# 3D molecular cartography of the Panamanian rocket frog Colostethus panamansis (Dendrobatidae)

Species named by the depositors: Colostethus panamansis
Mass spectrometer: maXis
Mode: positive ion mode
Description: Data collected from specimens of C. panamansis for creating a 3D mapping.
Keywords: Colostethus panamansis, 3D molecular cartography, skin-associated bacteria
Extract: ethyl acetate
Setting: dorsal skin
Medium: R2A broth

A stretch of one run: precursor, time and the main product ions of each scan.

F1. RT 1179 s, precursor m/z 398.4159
338.373 [100]  321.344 [47]  303.329 [41]  121.109 [32]  135.129 [31]  97.077 [27]  149.145 [27]  128.115 [25]  339.380 [23]  336.260 [22]  97.110 [22]  111.126 [21]  95.092 [18]  114.100 [17]  163.157 [16]  322.350 [15]  177.178 [15]  282.305 [14]  223.226 [13]  125.139 [12]  170.166 [12]  142.138 [12]

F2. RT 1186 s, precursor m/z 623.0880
623.090 [100]  540.059 [91]  558.070 [28]  478.037 [28]  456.031 [18]  416.013 [16]  476.042 [16]  414.014 [14]  394.007 [14]  351.996 [13]  541.061 [10]  458.027 [9]  269.966 [7]  331.994 [7]  396.004 [6]  289.974 [6]  479.036 [6]  283.285 [6]  329.988 [5]  267.965 [5]  333.987 [5]  602.083 [4]

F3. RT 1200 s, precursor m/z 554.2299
355.103 [100]  223.083 [83]  356.102 [60]  285.036 [40]  371.134 [34]  357.106 [34]  225.071 [29]  299.090 [29]  551.681 [24]  552.249 [20]  303.047 [19]  373.126 [19]  297.104 [18]  372.132 [17]  224.084 [14]  281.956 [14]  359.058 [13]  283.968 [13]  267.026 [12]  510.239 [12]  237.126 [12]  251.147 [11]

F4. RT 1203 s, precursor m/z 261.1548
261.158 [100]  98.103 [10]  203.140 [10]  215.231 [10]  149.109 [8]  183.108 [8]  245.177 [8]  259.141 [7]  156.094 [7]  200.099 [7]  121.077 [6]  192.186 [6]  193.069 [6]  180.136 [6]  145.065 [6]  214.237 [6]  159.123 [6]  222.094 [5]  205.148 [5]

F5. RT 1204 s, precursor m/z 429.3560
429.357 [100]  427.346 [11]  103.022 [10]  427.322 [8]  371.202 [7]  298.196 [5]  257.112 [5]  103.135 [5]  132.115 [4]  158.972 [4]  241.064 [4]  185.155 [4]  372.170 [4]  163.156 [4]  233.069 [4]  196.090 [3]  195.110 [3]  307.297 [3]  108.065 [3]  251.182 [3]  365.020 [3]  281.069 [3]

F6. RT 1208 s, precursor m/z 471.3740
471.371 [100]  132.998 [14]  469.245 [12]  404.225 [7]  469.320 [6]  280.094 [6]  373.253 [6]  147.017 [6]  231.111 [6]  151.134 [5]  313.062 [5]  287.115 [5]  333.267 [5]  358.270 [5]  135.086 [5]  426.349 [5]  207.108 [5]  157.003 [5]  337.144 [5]  283.051 [5]  321.015 [5]  411.329 [4]

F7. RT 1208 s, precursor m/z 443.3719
443.376 [100]  441.357 [15]  131.018 [11]  165.008 [11]  251.053 [9]  312.205 [7]  152.115 [6]  125.109 [6]  271.219 [6]  298.184 [5]  195.075 [5]  441.299 [5]  197.101 [5]  169.041 [5]  186.979 [5]  123.056 [5]  280.075 [5]  225.057 [4]  378.359 [4]  142.910 [4]  197.139 [4]  237.116 [4]

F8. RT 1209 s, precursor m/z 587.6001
358.341 [100]  258.943 [61]  251.050 [57]  200.988 [56]  359.343 [54]  554.974 [51]  123.055 [45]  320.216 [45]  235.163 [44]  407.262 [44]  271.078 [43]  397.163 [43]  519.096 [43]  173.092 [42]  461.093 [42]  250.912 [41]  585.775 [41]  233.000 [41]  451.286 [41]  245.017 [40]  322.335 [40]  402.994 [40]

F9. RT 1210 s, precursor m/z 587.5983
587.600 [100]  251.056 [18]  585.573 [10]  250.199 [9]  216.936 [7]  352.926 [7]  177.094 [6]  585.439 [6]  139.087 [5]  585.524 [4]  123.053 [4]  192.053 [4]  274.175 [4]  554.922 [4]  564.247 [4]  214.993 [4]  375.352 [3]  317.231 [3]  517.476 [3]  316.079 [3]  297.215 [3]  326.980 [3]

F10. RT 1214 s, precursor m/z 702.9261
226.971 [100]  158.979 [22]  362.962 [12]  430.954 [6]  227.976 [5]  294.965 [4]  563.547 [4]  216.939 [2]  700.025 [2]

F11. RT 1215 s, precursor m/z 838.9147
226.970 [100]  362.958 [33]  430.955 [22]  158.977 [10]  294.967 [7]  498.938 [5]  227.974 [4]  216.937 [3]  566.945 [3]  377.279 [2]  363.962 [2]  342.894 [2]  431.090 [2]  432.958 [2]  378.271 [2]  420.931 [2]

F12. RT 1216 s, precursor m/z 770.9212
226.971 [100]  362.960 [26]  158.978 [22]  430.955 [16]  294.968 [7]  498.945 [4]  227.973 [3]

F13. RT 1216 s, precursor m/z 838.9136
226.971 [100]  362.958 [40]  430.952 [30]  498.948 [12]  294.965 [11]  158.977 [9]  566.935 [5]  227.980 [5]  363.957 [3]  431.964 [3]

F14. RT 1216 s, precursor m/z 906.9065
226.973 [100]  362.959 [45]  430.951 [39]  498.950 [13]  566.939 [8]  294.965 [6]  363.964 [4]  158.975 [4]  227.975 [4]  634.921 [3]  702.941 [3]  352.934 [3]  377.285 [3]  161.032 [2]  431.965 [2]  513.272 [2]

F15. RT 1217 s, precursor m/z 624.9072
622.084 [100]  226.972 [21]  623.091 [16]  216.942 [12]  540.057 [11]  558.065 [8]  478.046 [5]  158.979 [5]  456.029 [5]  476.035 [4]  218.938 [3]  394.004 [2]  289.970 [2]  458.028 [2]  215.010 [2]  414.016 [2]

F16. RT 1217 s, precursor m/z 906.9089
226.972 [100]  362.959 [69]  430.954 [40]  498.945 [15]  158.976 [13]  294.964 [10]  566.948 [7]  702.926 [4]  363.967 [4]  431.947 [3]  499.945 [3]  216.942 [3]  227.974 [2]  634.930 [2]

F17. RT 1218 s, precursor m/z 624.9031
622.084 [100]  623.085 [21]  540.058 [17]  226.971 [10]  216.941 [10]  158.977 [7]  478.035 [5]  558.062 [3]  218.941 [3]  456.028 [3]  394.003 [3]  541.057 [3]  414.012 [2]  416.003 [2]  352.925 [2]

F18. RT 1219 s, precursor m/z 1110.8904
430.953 [100]  226.971 [93]  362.957 [67]  498.943 [62]  566.938 [53]  634.931 [43]  702.920 [27]  158.979 [21]  838.933 [16]  431.950 [16]  770.903 [15]  294.962 [14]  839.922 [12]  635.936 [9]  488.926 [9]  567.937 [8]  242.945 [8]  228.979 [7]  311.034 [6]  499.936 [6]  974.892 [6]  227.975 [6]

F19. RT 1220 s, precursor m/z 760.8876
226.973 [100]  158.978 [29]  216.943 [25]  352.929 [21]  362.960 [21]  354.925 [18]  218.941 [12]  420.929 [11]  422.922 [8]  147.016 [7]  284.930 [6]  200.976 [4]  617.587 [4]  430.956 [4]  757.553 [4]  107.101 [4]  488.920 [4]  343.164 [4]  556.907 [4]  514.147 [3]  353.933 [3]  355.088 [3]

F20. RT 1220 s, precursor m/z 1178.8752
430.950 [100]  226.971 [72]  498.949 [50]  362.958 [48]  702.931 [45]  566.945 [43]  770.915 [39]  634.932 [34]  838.916 [21]  567.947 [11]  906.908 [10]  227.969 [10]  158.972 [10]  377.273 [8]  771.914 [8]  200.972 [7]  975.936 [6]  499.950 [6]  634.839 [6]  720.930 [5]  635.934 [5]  286.189 [5]

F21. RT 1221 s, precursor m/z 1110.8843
430.953 [100]  226.974 [89]  362.959 [76]  566.946 [54]  498.947 [51]  634.928 [43]  702.925 [41]  158.976 [24]  294.968 [17]  770.902 [15]  567.950 [10]  838.907 [10]  500.933 [9]  216.938 [9]  227.975 [9]  431.961 [8]  706.080 [7]  300.027 [7]  839.925 [7]  389.034 [7]  704.930 [7]  998.063 [7]

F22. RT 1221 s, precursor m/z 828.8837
226.971 [100]  352.927 [39]  420.922 [27]  216.945 [25]  362.955 [14]  422.921 [14]  218.943 [12]  430.946 [11]  488.912 [9]  158.979 [9]  354.931 [8]  498.949 [7]  284.935 [7]  336.960 [7]  423.058 [6]  227.973 [5]  242.948 [5]  293.010 [5]  548.889 [5]  759.857 [5]  248.892 [4]  188.962 [4]

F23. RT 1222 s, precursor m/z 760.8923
226.972 [100]  216.940 [45]  352.931 [21]  420.923 [20]  158.979 [17]  362.963 [13]  227.966 [11]  200.970 [8]  218.950 [8]  430.945 [6]  354.922 [5]  422.933 [5]  285.044 [5]  556.905 [5]  757.587 [5]  336.960 [4]  377.277 [4]  488.918 [4]  283.065 [4]  490.908 [4]  691.569 [4]  184.087 [4]

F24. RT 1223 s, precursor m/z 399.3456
399.344 [100]  336.258 [23]  311.318 [13]  318.259 [10]  233.013 [10]  329.282 [8]  291.211 [8]  139.086 [8]  263.163 [7]  209.118 [7]  254.161 [7]  249.163 [7]  338.271 [6]  144.986 [6]  225.188 [6]  237.990 [6]  206.128 [6]  299.052 [6]  194.104 [6]  169.107 [6]  182.126 [5]  175.139 [5]

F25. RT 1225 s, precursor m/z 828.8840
226.973 [100]  420.921 [36]  216.942 [31]  352.928 [22]  218.940 [15]  422.920 [15]  354.947 [14]  362.964 [10]  556.914 [10]  284.935 [9]  430.959 [9]  341.041 [7]  294.964 [7]  382.166 [7]  566.948 [7]  428.845 [6]  133.000 [6]  490.888 [6]  499.009 [6]  649.086 [6]  206.911 [5]  377.284 [5]

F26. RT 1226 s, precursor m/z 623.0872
623.089 [100]  540.055 [99]  226.972 [41]  478.032 [38]  558.069 [33]  476.034 [24]  456.031 [24]  158.977 [21]  414.020 [19]  541.056 [17]  394.007 [17]  216.941 [16]  309.978 [12]  331.987 [12]  289.971 [10]  416.999 [9]  329.987 [7]  270.026 [7]  353.995 [7]  412.028 [7]  479.027 [7]  254.950 [7]

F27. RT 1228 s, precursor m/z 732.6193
591.589 [100]  589.577 [37]  592.592 [36]  729.706 [25]  590.574 [17]  200.970 [17]  593.573 [15]  730.708 [14]  123.137 [9]  226.972 [9]  391.993 [8]  401.015 [7]  460.972 [7]  336.951 [7]  369.910 [7]  137.147 [7]  267.066 [7]  308.322 [7]  323.312 [6]  686.424 [6]  694.822 [6]  414.965 [6]

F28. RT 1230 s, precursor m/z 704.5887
563.557 [100]  564.567 [32]  561.550 [18]  564.530 [15]  226.970 [13]  565.517 [12]  167.158 [9]  565.565 [8]  294.293 [8]  313.295 [7]  319.339 [7]  111.127 [7]  271.127 [6]  217.985 [6]  564.705 [6]  123.126 [6]  158.977 [6]  309.009 [6]  575.113 [6]  137.140 [6]  174.980 [6]  126.156 [6]

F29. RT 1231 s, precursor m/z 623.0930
540.057 [100]  623.091 [98]  478.032 [39]  558.070 [31]  394.009 [23]  476.041 [19]  414.016 [15]  456.030 [13]  416.010 [11]  331.983 [10]  396.005 [9]  289.969 [9]  351.994 [8]  541.060 [8]  290.959 [7]  458.031 [7]  287.979 [6]  291.964 [6]  412.026 [6]  479.035 [6]  374.000 [5]  269.960 [5]

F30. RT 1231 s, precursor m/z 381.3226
381.321 [100]  291.197 [72]  336.262 [64]  234.134 [20]  112.089 [16]  337.263 [16]  225.179 [16]  126.101 [15]  164.124 [12]  304.228 [11]  279.201 [11]  235.137 [10]  292.200 [9]  236.151 [9]  180.115 [9]  206.137 [9]  168.119 [9]  206.100 [7]  322.248 [6]  277.048 [6]  263.172 [6]  296.224 [6]

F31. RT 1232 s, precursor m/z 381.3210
381.324 [100]  336.259 [85]  291.191 [69]  126.101 [38]  234.134 [29]  279.197 [28]  178.100 [23]  206.139 [22]  236.149 [20]  292.197 [17]  112.085 [16]  337.253 [13]  180.117 [11]  235.137 [10]  338.255 [10]  190.990 [10]  265.175 [9]  133.080 [9]  161.086 [9]  194.979 [8]  261.180 [8]  168.118 [8]

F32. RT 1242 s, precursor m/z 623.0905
540.055 [100]  623.089 [99]  478.032 [36]  558.066 [34]  476.036 [32]  456.029 [22]  394.005 [17]  414.015 [17]  331.983 [14]  416.009 [14]  541.061 [13]  351.991 [9]  289.969 [7]  353.990 [6]  333.987 [5]  458.026 [5]  559.064 [5]  291.960 [5]  395.999 [5]  479.031 [4]  269.961 [4]  373.998 [4]

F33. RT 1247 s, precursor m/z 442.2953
270.266 [100]  210.241 [27]  271.270 [17]  328.049 [9]  327.046 [8]  304.894 [8]  340.899 [8]  360.287 [8]  376.904 [8]  331.082 [7]  411.003 [7]  266.978 [7]  321.977 [7]  182.076 [7]  192.903 [7]  379.456 [6]  394.858 [6]  308.223 [6]  371.863 [6]  401.918 [6]  336.338 [6]  289.978 [6]
